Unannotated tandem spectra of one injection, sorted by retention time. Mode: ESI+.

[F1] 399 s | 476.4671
442.7422, 4
412.7979, 4
74.0970, 100
57.0705, 11

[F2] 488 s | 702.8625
362.9276, 4
343.4205, 3
303.3436, 5
303.3087, 4
252.2267, 3
226.9514, 100
158.9640, 69
90.9771, 72

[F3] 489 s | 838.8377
430.9142, 7
362.9259, 19
303.3213, 2
294.9383, 6
226.9514, 100
158.9641, 51
90.9771, 49

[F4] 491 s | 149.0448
149.0446, 34
121.0391, 24
121.0283, 65
93.0372, 27
92.0939, 19
91.0581, 100
73.0475, 34

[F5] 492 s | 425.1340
357.1844, 3
357.1467, 100
357.1006, 7
303.3233, 7
259.2912, 5
219.0629, 25
219.0357, 11
127.9203, 5
87.0511, 4
50.0422, 4

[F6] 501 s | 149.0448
149.0448, 51
131.9739, 18
121.0378, 16
121.0289, 74
116.9723, 16
93.0368, 49
91.0579, 100
75.0267, 18
73.0472, 45
65.0392, 32

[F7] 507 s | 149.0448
149.0448, 36
121.0286, 58
115.9705, 16
113.9639, 14
107.9057, 15
93.0370, 55
91.0580, 100
75.0266, 18
73.0472, 45
65.0392, 14

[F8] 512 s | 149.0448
149.0445, 53
143.9271, 23
131.9744, 25
121.0283, 53
115.9699, 29
113.9634, 21
93.0374, 59
91.0579, 100
75.0267, 33
73.0473, 28

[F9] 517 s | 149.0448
149.0453, 44
143.9273, 32
131.9742, 25
121.0289, 69
115.9704, 32
107.9061, 22
93.0368, 42
91.0579, 100
75.0268, 37
73.0474, 45

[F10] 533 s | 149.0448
149.0446, 44
143.9268, 14
121.0381, 14
121.0284, 50
115.9700, 29
107.9062, 11
93.0374, 44
91.0577, 100
75.0265, 24
73.0475, 45

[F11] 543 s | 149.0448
149.0444, 38
143.9271, 14
121.0285, 34
115.9704, 21
107.9061, 12
93.0373, 39
91.0579, 100
75.0266, 15
73.0473, 29
65.0391, 11

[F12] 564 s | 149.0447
149.0439, 51
121.0288, 42
115.9697, 16
107.9064, 9
93.0374, 43
91.0578, 100
75.0269, 22
73.0472, 43
68.0718, 9
65.0392, 11

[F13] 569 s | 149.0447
149.0446, 51
138.9863, 11
121.0287, 40
116.9664, 14
115.9703, 19
93.0371, 56
91.0579, 100
75.0267, 25
73.0472, 49
65.0392, 13

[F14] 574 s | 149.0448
149.0445, 52
143.9273, 10
131.0320, 10
121.0285, 43
115.9701, 11
93.0372, 59
91.0579, 100
75.0267, 25
73.0474, 46
65.0388, 20

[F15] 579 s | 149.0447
149.0443, 58
121.0382, 10
121.0285, 40
116.9660, 11
115.9700, 17
93.0372, 51
91.0578, 100
75.0267, 22
73.0472, 37
65.0390, 10

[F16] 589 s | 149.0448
149.0450, 54
121.0374, 8
121.0289, 43
116.9658, 12
111.0454, 9
93.0374, 40
91.0579, 100
75.0266, 28
73.0473, 28
65.0393, 9

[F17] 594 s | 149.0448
149.0443, 48
121.0377, 14
121.0289, 43
116.9662, 12
115.9703, 10
93.0372, 66
91.0579, 100
75.0266, 29
73.0473, 54
65.0391, 15

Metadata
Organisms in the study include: Botrytis cinerea, Bacillus subtilis
MS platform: Q Exactive HF
Method: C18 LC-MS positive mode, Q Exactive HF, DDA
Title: Botrytis-Bacillus - Interaction
